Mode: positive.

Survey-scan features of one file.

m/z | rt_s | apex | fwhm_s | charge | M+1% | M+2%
141.982 | 875 | 3.8e1 | 5 | - | - | -
514.302 | 875 | 1.2e1 | 4 | - | - | -
450.266 | 875 | 1.2e1 | 3 | - | - | -
312.262 | 876 | 4.2e1 | 3 | - | - | -
507.262 | 876 | 3.4e1 | 7 | - | - | -
502.216 | 876 | 2.6e1 | 14 | - | - | -
600.417 | 876 | 1.8e1 | 4 | - | - | -
143.960 | 876 | 6.3e1 | 31 | - | - | -
552.540 | 877 | 2.4e1 | 3 | - | - | -
968.555 | 877 | 1.6e1 | 5 | - | - | -
511.724 | 877 | 2.1e1 | 4 | - | - | -
490.423 | 877 | 1.1e1 | 4 | - | - | -
578.194 | 878 | 2.7e1 | 8 | - | - | -
101.073 | 878 | 2.1e1 | 7 | - | - | -
271.095 | 878 | 6.5e1 | 17 | - | - | -
243.887 | 878 | 4.8e1 | 12 | - | - | -
314.280 | 878 | 4.3e1 | 5 | - | - | -
564.552 | 878 | 1.5e1 | 3 | - | - | -
948.525 | 878 | 1.4e1 | 5 | - | - | -
639.114 | 879 | 3.1e1 | 9 | - | - | -
540.535 | 879 | 1.4e1 | 4 | - | - | -
450.272 | 879 | 1.3e1 | 3 | - | - | -
506.257 | 879 | 5.7e1 | 14 | - | - | -
257.264 | 879 | 5.2e1 | 5 | - | - | -
1023.464 | 879 | 2.9e1 | 4 | - | - | -
685.124 | 879 | 2.9e1 | 7 | - | - | -
521.227 | 879 | 2.2e1 | 3 | - | - | -
687.126 | 879 | 2.1e1 | 6 | - | - | -
284.906 | 879 | 1.6e1 | 5 | - | - | -
580.546 | 879 | 1.5e1 | 5 | - | - | -
290.609 | 880 | 4.5e1 | 7 | - | - | -
987.500 | 880 | 3.4e1 | 3 | - | - | -
520.483 | 880 | 1.8e1 | 7 | - | - | -
988.524 | 880 | 1.4e1 | 5 | - | - | -
641.118 | 880 | 2.8e1 | 7 | - | - | -
304.977 | 880 | 2.1e1 | 6 | - | - | -
989.506 | 880 | 1.5e1 | 5 | - | - | -
182.188 | 880 | 1.3e1 | 6 | - | - | -
302.978 | 881 | 4.7e1 | 11 | - | - | -
291.612 | 881 | 2.8e1 | 6 | - | - | -
269.094 | 881 | 1.6e1 | 8 | - | - | -
534.485 | 881 | 1.5e1 | 4 | - | - | -
467.273 | 881 | 6.0e1 | 4 | - | - | -
967.553 | 881 | 3.5e1 | 11 | - | - | -
780.262 | 881 | 3.1e1 | 3 | - | - | -
724.362 | 881 | 2.7e1 | 3 | - | - | -
781.286 | 881 | 2.1e1 | 4 | - | - | -
492.458 | 881 | 1.3e1 | 6 | - | - | -
368.133 | 881 | 1.0e1 | 5 | - | - | -
449.262 | 882 | 5.5e1 | 8 | - | - | -
669.349 | 882 | 2.2e1 | 3 | - | - | -
1141.543 | 882 | 1.7e1 | 3 | - | - | -
485.288 | 882 | 3.3e1 | 11 | - | - | -
367.615 | 882 | 2.6e1 | 5 | - | - | -
223.987 | 882 | 2.4e1 | 5 | - | - | -
186.982 | 883 | 3.3e1 | 10 | - | - | -
537.193 | 883 | 3.0e1 | 6 | - | - | -
388.138 | 883 | 2.7e1 | 3 | - | - | -
512.234 | 883 | 1.6e1 | 4 | - | - | -
141.982 | 883 | 4.9e1 | 10 | - | - | -
543.189 | 883 | 3.5e1 | 8 | - | - | -
1024.458 | 883 | 2.0e1 | 7 | - | - | -
604.584 | 883 | 1.8e1 | 4 | - | - | -
633.417 | 883 | 1.7e1 | 4 | - | - | -
617.419 | 883 | 1.6e1 | 8 | - | - | -
968.555 | 883 | 1.6e1 | 5 | - | - | -
433.231 | 884 | 2.5e1 | 11 | - | - | -
578.190 | 884 | 2.0e1 | 5 | - | - | -
673.401 | 884 | 1.1e1 | 3 | - | - | -
507.261 | 884 | 5.1e1 | 3 | - | - | -
302.981 | 884 | 4.3e1 | 5 | - | - | -
521.234 | 884 | 1.7e1 | 7 | - | - | -
514.309 | 884 | 1.5e1 | 3 | - | - | -
539.683 | 884 | 1.4e1 | 5 | - | - | -
272.096 | 884 | 1.2e1 | 7 | - | - | -
1023.446 | 885 | 2.7e1 | 4 | - | - | -
625.332 | 885 | 1.5e1 | 6 | - | - | -
715.179 | 885 | 1.0e1 | 7 | - | - | -
580.571 | 885 | 1.8e1 | 6 | - | - | -
508.497 | 885 | 1.4e1 | 6 | - | - | -
243.886 | 886 | 5.4e1 | 5 | - | - | -
245.884 | 886 | 2.7e1 | 7 | - | - | -
450.268 | 886 | 2.4e1 | 5 | - | - | -
468.447 | 886 | 1.9e1 | 6 | - | - | -
632.594 | 886 | 1.4e1 | 5 | - | - | -
117.960 | 886 | 1.3e1 | 8 | - | - | -
967.536 | 886 | 3.4e1 | 5 | - | - | -
453.788 | 886 | 1.5e1 | 3 | - | - | -
543.189 | 887 | 3.4e1 | 12 | - | - | -
290.610 | 887 | 3.2e1 | 4 | - | - | -
506.469 | 887 | 1.5e1 | 9 | - | - | -
576.547 | 887 | 2.1e1 | 7 | - | - | -
480.445 | 887 | 1.2e1 | 3 | - | - | -
484.466 | 887 | 1.1e1 | 4 | - | - | -
554.558 | 888 | 1.5e1 | 4 | - | - | -
550.541 | 888 | 1.5e1 | 5 | - | - | -
640.143 | 888 | 1.4e1 | 3 | - | - | -
552.545 | 888 | 2.4e1 | 7 | - | - | -
578.558 | 888 | 2.1e1 | 3 | - | - | -
223.992 | 888 | 2.0e1 | 4 | - | - | -
482.462 | 888 | 1.9e1 | 5 | - | - | -
689.116 | 888 | 1.3e1 | 5 | - | - | -
614.503 | 888 | 1.3e1 | 5 | - | - | -
186.978 | 889 | 3.7e1 | 6 | - | - | -
286.912 | 889 | 1.3e1 | 5 | - | - | -
113.961 | 889 | 1.3e1 | 3 | - | - | -
567.557 | 889 | 1.2e1 | 3 | - | - | -
354.330 | 890 | 3.8e1 | 5 | - | - | -
618.590 | 890 | 1.7e1 | 6 | - | - | -
182.966 | 890 | 4.2e1 | 13 | - | - | -
608.601 | 890 | 1.6e1 | 4 | - | - | -
622.611 | 890 | 1.6e1 | 5 | - | - | -
590.559 | 891 | 1.7e1 | 5 | - | - | -
562.529 | 891 | 1.5e1 | 4 | - | - | -
114.017 | 891 | 1.2e1 | 4 | - | - | -
284.912 | 891 | 4.2e1 | 10 | - | - | -
687.126 | 891 | 2.5e1 | 13 | - | - | -
620.614 | 891 | 1.9e1 | 5 | - | - | -
520.481 | 892 | 2.3e1 | 3 | - | - | -
165.989 | 892 | 2.2e1 | 6 | - | - | -
508.474 | 892 | 1.9e1 | 5 | - | - | -
616.568 | 892 | 1.5e1 | 5 | - | - | -
145.955 | 893 | 3.3e1 | 8 | - | - | -
532.490 | 893 | 2.0e1 | 8 | - | - | -
552.535 | 893 | 2.0e1 | 6 | - | - | -
265.255 | 893 | 1.8e1 | 6 | - | - | -
588.557 | 893 | 1.7e1 | 5 | - | - | -
600.407 | 895 | 1.9e1 | 12 | - | - | -
595.589 | 895 | 1.5e1 | 4 | - | - | -
167.990 | 895 | 1.1e1 | 6 | - | - | -
543.197 | 895 | 3.8e1 | 11 | - | - | -
542.191 | 895 | 3.0e1 | 7 | - | - | -
506.462 | 895 | 2.5e1 | 3 | - | - | -
622.613 | 895 | 2.3e1 | 2 | - | - | -
524.502 | 895 | 2.0e1 | 4 | - | - | -
590.554 | 895 | 1.9e1 | 3 | - | - | -
453.787 | 895 | 1.9e1 | 4 | - | - | -
599.403 | 895 | 1.5e1 | 2 | - | - | -
313.912 | 895 | 1.4e1 | 6 | - | - | -
523.516 | 895 | 1.1e1 | 7 | - | - | -
146.979 | 896 | 1.3e1 | 3 | - | - | -
113.967 | 896 | 1.2e1 | 4 | - | - | -
534.502 | 896 | 2.1e1 | 4 | - | - | -
660.650 | 896 | 1.9e1 | 6 | - | - | -
538.524 | 896 | 1.7e1 | 6 | - | - | -
658.613 | 896 | 1.2e1 | 6 | - | - | -
314.278 | 897 | 5.2e1 | 4 | - | - | -
110.017 | 897 | 2.7e1 | 13 | - | - | -
564.550 | 897 | 2.3e1 | 4 | - | - | -
466.419 | 897 | 1.7e1 | 5 | - | - | -
466.261 | 897 | 3.2e1 | 6 | - | - | -
560.507 | 897 | 2.1e1 | 4 | - | - | -
480.437 | 897 | 1.6e1 | 3 | - | - | -
618.597 | 897 | 1.6e1 | 5 | - | - | -
550.524 | 898 | 3.3e1 | 4 | - | - | -
536.513 | 898 | 2.5e1 | 5 | - | - | -
715.217 | 898 | 1.1e1 | 8 | - | - | -
485.279 | 898 | 4.5e1 | 5 | - | - | -
245.883 | 898 | 4.1e1 | 10 | - | - | -
596.613 | 898 | 1.7e1 | 9 | - | - | -
522.504 | 899 | 2.3e1 | 6 | - | - | -
526.517 | 899 | 1.7e1 | 6 | - | - | -
364.349 | 899 | 1.4e1 | 4 | - | - | -
543.210 | 900 | 3.5e1 | 6 | - | - | -
496.482 | 900 | 2.6e1 | 7 | - | - | -
112.086 | 900 | 1.2e1 | 5 | - | - | -
590.567 | 900 | 2.3e1 | 7 | - | - | -
606.587 | 900 | 1.9e1 | 5 | - | - | -
648.627 | 900 | 1.9e1 | 5 | - | - | -
632.604 | 900 | 1.7e1 | 8 | - | - | -
646.610 | 900 | 1.7e1 | 4 | - | - | -
622.626 | 901 | 2.6e1 | 4 | - | - | -
521.489 | 901 | 1.3e1 | 4 | - | - | -
335.165 | 901 | 4.1e1 | 6 | - | - | -
334.165 | 901 | 2.0e1 | 5 | - | - | -
470.469 | 901 | 1.5e1 | 6 | - | - | -
182.190 | 901 | 1.5e1 | 8 | - | - | -
167.992 | 901 | 1.2e1 | 4 | - | - | -
376.322 | 902 | 6.1e1 | 8 | - | - | -
263.236 | 902 | 5.3e1 | 5 | - | - | -
399.391 | 902 | 4.3e1 | 4 | - | - | -
552.557 | 902 | 2.9e1 | 4 | - | - | -
512.506 | 902 | 2.6e1 | 4 | - | - | -
580.203 | 902 | 1.9e1 | 3 | - | - | -
682.142 | 902 | 1.6e1 | 9 | - | - | -
662.640 | 902 | 1.7e1 | 4 | - | - | -
186.982 | 903 | 4.8e1 | 9 | - | - | -
594.594 | 903 | 3.2e1 | 4 | - | - | -
648.639 | 903 | 2.1e1 | 3 | - | - | -
574.519 | 903 | 1.8e1 | 6 | - | - | -
927.244 | 903 | 1.4e1 | 3 | - | - | -
578.558 | 903 | 2.7e1 | 3 | 1 | 56 | -
620.615 | 904 | 2.7e1 | 4 | - | - | -
286.908 | 904 | 2.1e1 | 5 | - | - | -
311.265 | 904 | 1.9e1 | 5 | - | - | -
544.480 | 904 | 1.7e1 | 3 | - | - | -
593.581 | 904 | 1.6e1 | 4 | - | - | -
480.460 | 904 | 1.6e1 | 4 | - | - | -
676.689 | 904 | 1.3e1 | 4 | - | - | -
590.560 | 904 | 2.4e1 | 3 | - | - | -
244.891 | 904 | 2.1e1 | 5 | - | - | -
616.579 | 904 | 1.7e1 | 6 | - | - | -
167.988 | 904 | 1.5e1 | 6 | - | - | -
619.596 | 904 | 1.4e1 | 5 | - | - | -
113.516 | 904 | 1.3e1 | 4 | - | - | -
731.543 | 904 | 1.1e1 | 5 | - | - | -
110.017 | 905 | 3.6e1 | 6 | - | - | -
550.536 | 905 | 3.3e1 | 6 | - | - | -
713.471 | 905 | 2.6e1 | 5 | - | - | -
113.968 | 905 | 2.2e1 | 4 | - | - | -
100.959 | 905 | 2.2e1 | 8 | - | - | -
563.533 | 905 | 1.5e1 | 6 | - | - | -
663.644 | 905 | 1.4e1 | 5 | - | - | -
114.016 | 905 | 2.6e1 | 11 | - | - | -
137.963 | 905 | 1.4e1 | 11 | - | - | -
101.071 | 906 | 5.0e1 | 17 | - | - | -
576.541 | 906 | 3.1e1 | 6 | - | - | -
632.599 | 906 | 2.3e1 | 4 | - | - | -
484.479 | 906 | 1.5e1 | 9 | - | - | -
284.912 | 906 | 5.2e1 | 11 | - | - | -
223.988 | 906 | 4.4e1 | 20 | - | - | -
508.268 | 906 | 3.4e1 | 11 | - | - | -
485.278 | 906 | 3.3e1 | 5 | - | - | -
549.518 | 906 | 1.6e1 | 5 | - | - | -
182.967 | 907 | 6.3e1 | 10 | - | - | -
538.204 | 907 | 1.9e1 | 15 | - | - | -
662.647 | 907 | 1.6e1 | 6 | - | - | -
607.597 | 907 | 1.6e1 | 5 | - | - | -
650.642 | 907 | 1.5e1 | 2 | - | - | -
572.507 | 907 | 1.2e1 | 5 | - | - | -
508.482 | 907 | 2.9e1 | 10 | - | - | -
713.482 | 907 | 2.3e1 | 3 | - | - | -
256.915 | 907 | 1.7e1 | 5 | - | - | -
102.506 | 907 | 1.2e1 | 4 | - | - | -
609.263 | 908 | 2.8e1 | 4 | - | - | -
182.187 | 908 | 1.6e1 | 7 | - | - | -
314.280 | 908 | 5.3e1 | 11 | - | - | -
608.600 | 908 | 2.8e1 | 9 | 1 | 60 | -
565.558 | 908 | 2.0e1 | 4 | - | - | -
546.508 | 908 | 1.9e1 | 7 | - | - | -
687.116 | 908 | 1.6e1 | 3 | - | - | -
544.475 | 908 | 1.4e1 | 3 | - | - | -
443.333 | 909 | 1.3e1 | 4 | - | - | -
101.010 | 909 | 3.8e1 | 25 | - | - | -
291.266 | 909 | 2.8e1 | 5 | - | - | -
535.501 | 909 | 1.9e1 | 6 | - | - | -
579.555 | 909 | 1.9e1 | 5 | - | - | -
182.191 | 909 | 1.5e1 | 4 | - | - | -
540.193 | 909 | 1.1e1 | 3 | - | - | -
302.976 | 910 | 3.5e1 | 5 | - | - | -
606.594 | 910 | 2.5e1 | 6 | - | - | -
604.573 | 910 | 2.3e1 | 15 | - | - | -
146.980 | 910 | 2.3e1 | 5 | - | - | -
649.643 | 910 | 1.3e1 | 6 | - | - | -
109.519 | 910 | 1.3e1 | 7 | - | - | -
637.641 | 910 | 1.2e1 | 5 | - | - | -
186.981 | 910 | 5.8e1 | 8 | - | - | -
245.884 | 910 | 4.6e1 | 5 | - | - | -
117.962 | 910 | 2.9e1 | 9 | - | - | -
286.908 | 910 | 1.8e1 | 5 | - | - | -
468.437 | 910 | 1.6e1 | 4 | - | - | -
635.631 | 910 | 1.4e1 | 5 | - | - | -
144.982 | 911 | 5.3e1 | 15 | - | - | -
453.775 | 911 | 3.8e1 | 3 | - | - | -
539.194 | 911 | 3.4e1 | 5 | - | - | -
536.513 | 911 | 3.0e1 | 6 | - | - | -
156.995 | 911 | 2.1e1 | 8 | - | - | -
492.456 | 911 | 1.4e1 | 5 | - | - | -
683.123 | 911 | 1.3e1 | 5 | - | - | -
110.019 | 911 | 4.5e1 | 34 | - | - | -
165.989 | 911 | 4.3e1 | 4 | - | - | -
241.890 | 911 | 2.3e1 | 8 | - | - | -
142.991 | 912 | 3.9e1 | 23 | - | - | -
606.602 | 912 | 2.8e1 | 5 | - | - | -
560.512 | 912 | 2.8e1 | 9 | - | - | -
590.557 | 912 | 2.7e1 | 6 | - | - | -
636.637 | 912 | 2.7e1 | 6 | - | - | -
100.961 | 912 | 2.1e1 | 2 | - | - | -
111.276 | 912 | 1.4e1 | 8 | - | - | -
100.012 | 912 | 5.9e1 | 42 | - | - | -
101.508 | 912 | 5.0e1 | 23 | - | - | -
596.621 | 912 | 2.0e1 | 5 | - | - | -
612.538 | 912 | 1.7e1 | 7 | - | - | -
124.967 | 912 | 1.5e1 | 3 | - | - | -
553.554 | 912 | 1.3e1 | 3 | - | - | -
103.958 | 913 | 2.0e1 | 9 | - | - | -
167.993 | 913 | 1.5e1 | 4 | - | - | -
684.622 | 913 | 1.3e1 | 4 | - | - | -
467.282 | 913 | 3.9e1 | 5 | - | - | -
568.578 | 913 | 3.2e1 | 4 | - | - | -
563.529 | 913 | 1.9e1 | 5 | - | - | -
686.566 | 913 | 1.8e1 | 4 | - | - | -
599.407 | 913 | 1.7e1 | 4 | - | - | -
555.571 | 913 | 1.4e1 | 4 | - | - | -
165.992 | 914 | 4.3e1 | 22 | - | - | -
449.253 | 914 | 2.9e1 | 4 | - | - | -
829.511 | 914 | 2.7e1 | 5 | - | - | -
622.622 | 914 | 2.6e1 | 5 | - | - | -
523.238 | 914 | 2.4e1 | 7 | - | - | -
523.498 | 914 | 2.0e1 | 17 | - | - | -
144.986 | 914 | 5.0e1 | 5 | - | - | -
114.016 | 914 | 2.8e1 | 10 | - | - | -
638.648 | 914 | 2.0e1 | 3 | - | - | -
480.454 | 914 | 1.7e1 | 3 | - | - | -
688.683 | 914 | 1.6e1 | 7 | - | - | -
470.468 | 914 | 1.4e1 | 13 | - | - | -
567.556 | 914 | 1.4e1 | 3 | - | - | -
534.496 | 915 | 3.3e1 | 5 | - | - | -
564.548 | 915 | 3.3e1 | 10 | - | - | -
605.570 | 915 | 2.2e1 | 4 | - | - | -
575.525 | 915 | 1.7e1 | 4 | - | - | -
244.894 | 915 | 1.3e1 | 4 | - | - | -
508.269 | 915 | 5.0e1 | 6 | - | - | -
138.979 | 915 | 3.7e1 | 19 | - | - | -
578.553 | 915 | 3.5e1 | 12 | - | - | -
630.598 | 915 | 2.6e1 | 3 | - | - | -
582.586 | 915 | 2.3e1 | 5 | - | - | -
508.485 | 915 | 2.3e1 | 3 | - | - | -
182.186 | 915 | 1.6e1 | 4 | - | - | -
562.525 | 916 | 3.4e1 | 12 | - | - | -
549.523 | 916 | 1.7e1 | 5 | - | - | -
558.501 | 916 | 1.6e1 | 4 | - | - | -
507.482 | 916 | 1.2e1 | 3 | - | - | -
829.494 | 917 | 3.1e1 | 3 | - | - | -
576.542 | 917 | 2.8e1 | 4 | - | - | -
611.626 | 917 | 2.0e1 | 5 | - | - | -
186.977 | 917 | 5.2e1 | 4 | - | - | -
165.995 | 917 | 4.6e1 | 14 | - | - | -
223.988 | 917 | 4.2e1 | 13 | - | - | -
608.611 | 917 | 3.6e1 | 4 | - | - | -
566.559 | 917 | 3.1e1 | 5 | - | - | -
485.281 | 917 | 2.9e1 | 6 | - | - | -
167.984 | 917 | 1.9e1 | 6 | - | - | -
562.541 | 918 | 3.0e1 | 4 | - | - | -
480.445 | 918 | 2.4e1 | 17 | - | - | -
646.631 | 918 | 2.3e1 | 5 | - | - | -
591.556 | 918 | 1.8e1 | 9 | - | - | -
115.968 | 918 | 5.9e1 | 5 | - | - | -
512.506 | 918 | 2.7e1 | 10 | - | - | -
662.660 | 918 | 1.8e1 | 3 | - | - | -
102.508 | 918 | 1.2e1 | 6 | - | - | -
186.982 | 919 | 5.6e1 | 7 | - | - | -
536.513 | 919 | 3.7e1 | 5 | - | - | -
467.274 | 919 | 2.6e1 | 7 | - | - | -
113.966 | 919 | 2.3e1 | 15 | - | - | -
509.486 | 919 | 1.6e1 | 5 | - | - | -
105.955 | 919 | 1.4e1 | 4 | - | - | -
566.567 | 919 | 4.5e1 | 4 | - | - | -
590.234 | 919 | 3.6e1 | 5 | - | - | -
602.558 | 919 | 2.0e1 | 6 | - | - | -
824.564 | 919 | 1.8e1 | 4 | - | - | -
113.520 | 919 | 1.0e1 | 5 | - | - | -
580.574 | 920 | 3.2e1 | 11 | - | - | -
510.504 | 920 | 2.9e1 | 4 | - | - | -
146.981 | 920 | 2.7e1 | 3 | - | - | -
574.534 | 920 | 2.4e1 | 6 | - | - | -
137.964 | 920 | 1.4e1 | 5 | - | - | -
559.136 | 920 | 4.4e1 | 3 | - | - | -
548.513 | 920 | 3.9e1 | 7 | - | - | -
618.597 | 920 | 2.8e1 | 8 | - | - | -
357.286 | 920 | 2.6e1 | 6 | - | - | -
582.595 | 920 | 2.6e1 | 6 | - | - | -
658.608 | 920 | 1.8e1 | 4 | - | - | -
509.474 | 920 | 1.4e1 | 5 | - | - | -
578.562 | 921 | 3.9e1 | 4 | - | - | -
528.540 | 921 | 1.9e1 | 8 | - | - | -
561.143 | 921 | 1.6e1 | 4 | - | - | -
626.254 | 921 | 1.6e1 | 4 | - | - | -
102.089 | 921 | 1.1e1 | 7 | - | - | -
615.250 | 921 | 4.2e1 | 3 | - | - | -
564.537 | 921 | 4.0e1 | 6 | - | - | -
641.254 | 921 | 3.4e1 | 3 | 1 | 32 | -
591.253 | 921 | 3.4e1 | 3 | - | - | -
314.275 | 921 | 2.9e1 | 4 | - | - | -
616.262 | 921 | 2.4e1 | 3 | - | - | -
158.963 | 921 | 1.7e1 | 8 | - | - | -
429.314 | 921 | 1.0e1 | 5 | - | - | -
186.978 | 922 | 5.6e1 | 10 | - | - | -
518.471 | 922 | 2.1e1 | 9 | - | - | -
605.580 | 922 | 2.0e1 | 5 | - | - | -
715.203 | 922 | 1.9e1 | 4 | - | - | -
582.576 | 922 | 3.8e1 | 3 | - | - | -
522.494 | 922 | 3.8e1 | 4 | - | - | -
138.977 | 922 | 3.2e1 | 13 | - | - | -
270.281 | 922 | 2.7e1 | 4 | - | - | -
146.986 | 923 | 2.6e1 | 4 | - | - | -
560.508 | 923 | 2.5e1 | 6 | - | - | -
481.323 | 923 | 2.1e1 | 4 | - | - | -
618.575 | 923 | 4.4e1 | 5 | - | - | -
284.908 | 923 | 3.4e1 | 4 | - | - | -
101.011 | 923 | 2.9e1 | 23 | - | - | -
599.394 | 923 | 2.3e1 | 6 | - | - | -
565.543 | 923 | 2.0e1 | 3 | - | - | -
449.252 | 923 | 1.8e1 | 3 | - | - | -
313.904 | 923 | 1.6e1 | 6 | - | - | -
357.261 | 923 | 1.5e1 | 5 | - | - | -
620.606 | 924 | 3.6e1 | 3 | - | - | -
537.524 | 924 | 2.5e1 | 7 | - | - | -
927.238 | 924 | 1.9e1 | 9 | - | - | -
182.965 | 924 | 5.9e1 | 6 | - | - | -
